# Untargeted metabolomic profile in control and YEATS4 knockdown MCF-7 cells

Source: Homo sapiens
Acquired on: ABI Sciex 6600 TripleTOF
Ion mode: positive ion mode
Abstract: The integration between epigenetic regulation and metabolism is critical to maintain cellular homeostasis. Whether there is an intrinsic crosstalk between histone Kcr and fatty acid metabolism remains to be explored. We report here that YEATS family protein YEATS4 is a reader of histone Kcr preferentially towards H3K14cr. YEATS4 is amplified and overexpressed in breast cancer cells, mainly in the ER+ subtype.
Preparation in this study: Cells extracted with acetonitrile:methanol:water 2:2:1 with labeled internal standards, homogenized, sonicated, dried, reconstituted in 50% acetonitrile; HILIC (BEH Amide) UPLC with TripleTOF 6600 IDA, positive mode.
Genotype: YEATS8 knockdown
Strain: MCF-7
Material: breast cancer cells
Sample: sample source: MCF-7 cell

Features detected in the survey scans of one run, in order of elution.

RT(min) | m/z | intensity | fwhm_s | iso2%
2.03 | 302.316 | 2.5e3 | 4 | -
2.04 | 748.582 | 1.4e4 | 8 | -
2.04 | 676.483 | 5.0e3 | 7 | -
2.04 | 856.617 | 4.7e3 | 7 | -
2.04 | 452.238 | 3.4e3 | 9 | -
2.04 | 858.635 | 3.2e3 | 5 | -
2.04 | 171.154 | 3.0e3 | 7 | -
2.04 | 137.049 | 2.8e3 | 6 | -
2.04 | 342.314 | 1.6e3 | 8 | -
2.04 | 160.047 | 1.5e3 | 18 | -
2.05 | 888.684 | 2.0e3 | 5 | -
2.05 | 608.409 | 1.6e3 | 19 | -
2.07 | 830.604 | 1.5e4 | 5 | -
2.07 | 860.653 | 9.1e3 | 5 | -
2.07 | 820.618 | 4.8e3 | 5 | -
2.07 | 818.604 | 4.4e3 | 5 | -
2.07 | 822.635 | 4.4e3 | 5 | 26
2.07 | 82.054 | 2.4e3 | 47 | -
2.07 | 890.700 | 2.4e3 | 4 | 19
2.07 | 139.102 | 1.8e3 | 6 | -
2.08 | 828.587 | 7.5e3 | 5 | -
2.08 | 826.567 | 3.3e3 | 3 | -
2.08 | 848.652 | 2.4e3 | 5 | -
2.08 | 846.578 | 2.0e3 | 3 | -
2.08 | 842.603 | 2.0e3 | 5 | -
2.08 | 284.305 | 1.8e3 | 9 | -
2.09 | 318.313 | 1.3e4 | 5 | -
2.09 | 794.601 | 1.2e4 | 5 | -
2.09 | 796.617 | 7.7e3 | 4 | -
2.09 | 313.165 | 2.0e3 | 7 | -
2.10 | 792.585 | 1.2e4 | 5 | -
2.10 | 802.570 | 9.4e3 | 3 | -
2.10 | 814.663 | 3.7e3 | 5 | -
2.10 | 228.195 | 1.6e3 | 5 | -
2.11 | 650.463 | 6.4e3 | 7 | -
2.11 | 798.632 | 3.8e3 | 3 | -
2.11 | 800.651 | 2.9e3 | 6 | -
2.11 | 824.592 | 2.8e3 | 3 | -
2.11 | 88.078 | 1.7e3 | 42 | -
2.12 | 770.601 | 1.2e4 | 3 | -
2.12 | 282.130 | 4.2e3 | 7 | -
2.12 | 625.544 | 2.7e3 | 4 | 23
2.12 | 777.562 | 2.3e3 | 4 | -
2.12 | 622.435 | 1.6e3 | 5 | -
2.13 | 320.308 | 3.0e3 | 3 | -
2.13 | 623.528 | 1.6e3 | 5 | -
2.14 | 796.560 | 7.8e3 | 3 | -
2.14 | 648.448 | 4.4e3 | 10 | -
2.14 | 160.080 | 3.0e3 | 4 | -
2.14 | 212.128 | 2.5e3 | 6 | -
2.14 | 298.359 | 2.4e3 | 11 | -
2.14 | 723.565 | 2.2e3 | 14 | -
2.14 | 765.063 | 2.0e3 | 3 | -
2.14 | 398.777 | 1.8e3 | 5 | -
2.14 | 102.935 | 1.7e3 | 58 | -
2.15 | 384.765 | 3.1e3 | 3 | -
2.15 | 177.108 | 2.3e3 | 6 | -
2.15 | 597.509 | 2.2e3 | 5 | -
2.16 | 770.540 | 9.9e3 | 3 | -
2.16 | 736.522 | 9.1e3 | 4 | -
2.16 | 743.569 | 5.5e3 | 3 | -
2.16 | 750.552 | 4.7e3 | 3 | -
2.16 | 730.329 | 3.9e3 | 4 | -
2.16 | 728.319 | 3.2e3 | 4 | -
2.16 | 316.298 | 1.9e3 | 10 | -
2.16 | 652.439 | 1.6e3 | 10 | -
2.17 | 768.524 | 7.4e3 | 2 | -
2.17 | 132.084 | 4.0e3 | 6 | -
2.17 | 385.771 | 2.4e3 | 5 | -
2.17 | 184.080 | 2.4e3 | 6 | -
2.18 | 211.126 | 1.3e4 | 7 | -
2.18 | 263.094 | 9.5e3 | 14 | -
2.18 | 328.224 | 4.2e3 | 21 | -
2.18 | 510.469 | 3.0e3 | 7 | -
2.18 | 738.041 | 2.7e3 | 3 | -
2.18 | 371.753 | 2.7e3 | 6 | -
2.18 | 623.436 | 2.2e3 | 3 | -
2.20 | 742.508 | 1.5e4 | 3 | -
2.20 | 575.525 | 4.0e3 | 4 | -
2.20 | 256.309 | 3.8e3 | 9 | -
2.20 | 622.432 | 3.4e3 | 7 | -
2.20 | 530.439 | 3.0e3 | 4 | -
2.20 | 309.138 | 2.8e3 | 8 | -
2.20 | 713.523 | 2.1e3 | 6 | -
2.20 | 724.026 | 2.0e3 | 3 | -
2.21 | 714.534 | 1.3e4 | 4 | -
2.21 | 724.520 | 5.5e3 | 3 | -
2.21 | 783.600 | 3.7e3 | 5 | -
2.21 | 118.068 | 2.7e3 | 7 | -
2.21 | 812.522 | 1.9e3 | 3 | -
2.21 | 329.229 | 1.8e3 | 6 | -
2.22 | 186.227 | 7.3e3 | 4 | -
2.22 | 698.500 | 3.1e3 | 3 | -
2.22 | 180.094 | 1.6e3 | 6 | -
2.23 | 664.518 | 4.6e3 | 5 | -
2.23 | 385.289 | 4.4e3 | 3 | -
2.23 | 710.502 | 3.9e3 | 5 | -
2.23 | 557.308 | 2.7e3 | 5 | -
2.23 | 547.493 | 2.7e3 | 4 | -
2.23 | 482.440 | 2.5e3 | 7 | -
2.23 | 504.424 | 2.5e3 | 7 | -
2.23 | 204.093 | 2.3e3 | 5 | -
2.23 | 790.590 | 2.3e3 | 4 | -
2.23 | 674.502 | 1.9e3 | 4 | -
2.23 | 579.293 | 1.8e3 | 4 | -
2.24 | 266.098 | 1.1e4 | 16 | -
2.24 | 166.092 | 2.0e3 | 11 | -
2.24 | 206.096 | 1.8e3 | 21 | -
2.24 | 264.098 | 1.7e3 | 14 | -
2.25 | 111.058 | 1.5e4 | 46 | -
2.25 | 650.501 | 9.4e3 | 3 | -
2.25 | 502.410 | 7.9e3 | 5 | -
2.25 | 662.501 | 5.7e3 | 3 | -
2.25 | 235.127 | 4.4e3 | 6 | -
2.25 | 158.065 | 4.0e3 | 16 | -
2.25 | 146.065 | 2.4e3 | 16 | -
2.25 | 764.569 | 2.3e3 | 3 | -
2.25 | 236.086 | 2.1e3 | 9 | -
2.25 | 273.100 | 1.8e3 | 5 | -
2.25 | 247.103 | 1.6e3 | 17 | -
2.25 | 135.048 | 1.5e3 | 16 | -
2.26 | 244.272 | 6.4e3 | 4 | -
2.26 | 550.371 | 2.4e3 | 6 | 25
2.27 | 127.053 | 3.3e3 | 5 | -
2.27 | 113.049 | 2.3e3 | 14 | -
2.27 | 807.671 | 2.1e3 | 11 | -
2.28 | 511.324 | 6.2e3 | 3 | -
2.28 | 533.307 | 5.9e3 | 4 | -
2.28 | 208.053 | 4.5e3 | 7 | -
2.28 | 472.359 | 2.8e3 | 6 | -
2.28 | 493.311 | 2.5e3 | 6 | -
2.28 | 549.276 | 1.6e3 | 4 | -
2.30 | 454.407 | 7.6e3 | 6 | -
2.30 | 310.213 | 3.2e3 | 19 | -
2.30 | 774.596 | 3.1e3 | 5 | -
2.30 | 283.113 | 1.6e3 | 6 | -
2.31 | 137.050 | 1.1e4 | 5 | -
2.31 | 776.612 | 5.3e3 | 5 | 16
2.31 | 305.096 | 3.8e3 | 6 | -
2.31 | 524.356 | 2.5e3 | 6 | -
2.31 | 321.070 | 1.6e3 | 6 | -
2.32 | 448.361 | 5.9e3 | 5 | -
2.32 | 450.375 | 2.6e3 | 8 | -
2.32 | 257.268 | 1.6e3 | 4 | -
2.32 | 321.073 | 1.6e3 | 6 | -
2.33 | 748.580 | 7.6e3 | 4 | -
2.33 | 369.174 | 5.3e3 | 6 | 16
2.33 | 313.285 | 4.0e3 | 4 | -
2.33 | 210.192 | 3.3e3 | 6 | -
2.33 | 314.190 | 2.7e3 | 6 | -
2.33 | 464.404 | 2.7e3 | 9 | -
2.33 | 375.182 | 1.9e3 | 6 | -
2.33 | 329.202 | 1.6e3 | 5 | -
2.33 | 507.286 | 1.5e3 | 3 | -
2.35 | 676.483 | 4.2e3 | 4 | -
2.35 | 750.594 | 2.9e3 | 6 | -
2.35 | 237.205 | 2.9e3 | 13 | -
2.35 | 281.109 | 2.0e3 | 13 | -
2.35 | 522.339 | 1.9e3 | 6 | -
2.35 | 219.103 | 1.8e3 | 16 | -
2.36 | 175.092 | 7.5e3 | 41 | -
2.36 | 311.269 | 5.9e3 | 3 | -
2.36 | 186.227 | 5.5e3 | 3 | -
2.36 | 505.273 | 1.8e3 | 4 | -
2.36 | 147.084 | 1.6e3 | 37 | -
2.37 | 145.080 | 8.1e3 | 25 | -
2.37 | 650.466 | 7.0e3 | 4 | 12
2.37 | 359.249 | 6.9e3 | 3 | -
2.37 | 167.087 | 6.4e3 | 19 | -
2.37 | 833.687 | 3.5e3 | 6 | 30
2.37 | 132.048 | 3.1e3 | 14 | -
2.37 | 539.297 | 2.9e3 | 3 | -
2.37 | 805.654 | 2.4e3 | 6 | -
2.37 | 557.309 | 2.3e3 | 4 | -
2.37 | 239.098 | 2.2e3 | 18 | -
2.37 | 579.292 | 2.0e3 | 4 | -
2.37 | 267.101 | 1.8e3 | 16 | -
2.38 | 414.374 | 8.9e3 | 6 | 7
2.38 | 218.100 | 8.9e3 | 21 | -
2.38 | 648.449 | 4.3e3 | 4 | -
2.38 | 157.080 | 4.0e3 | 19 | -
2.38 | 284.109 | 3.9e3 | 16 | -
2.38 | 722.563 | 3.2e3 | 4 | -
2.38 | 301.152 | 2.2e3 | 21 | -
2.38 | 212.171 | 2.1e3 | 10 | -
2.38 | 490.420 | 1.8e3 | 7 | -
2.39 | 529.378 | 8.9e3 | 5 | -
2.39 | 424.358 | 4.0e3 | 6 | -
2.39 | 412.357 | 2.9e3 | 7 | -
2.39 | 138.059 | 2.1e3 | 4 | -
2.39 | 250.996 | 1.9e3 | 16 | -
2.39 | 71.953 | 1.5e3 | 17 | -
2.41 | 343.308 | 5.9e3 | 5 | -
2.41 | 452.241 | 3.2e3 | 3 | -
2.41 | 240.241 | 1.9e3 | 5 | -
2.41 | 474.221 | 1.6e3 | 4 | -
2.42 | 193.115 | 4.3e3 | 7 | -
2.42 | 511.323 | 3.4e3 | 4 | -
2.42 | 622.433 | 2.9e3 | 5 | -
2.42 | 339.302 | 2.8e3 | 4 | -
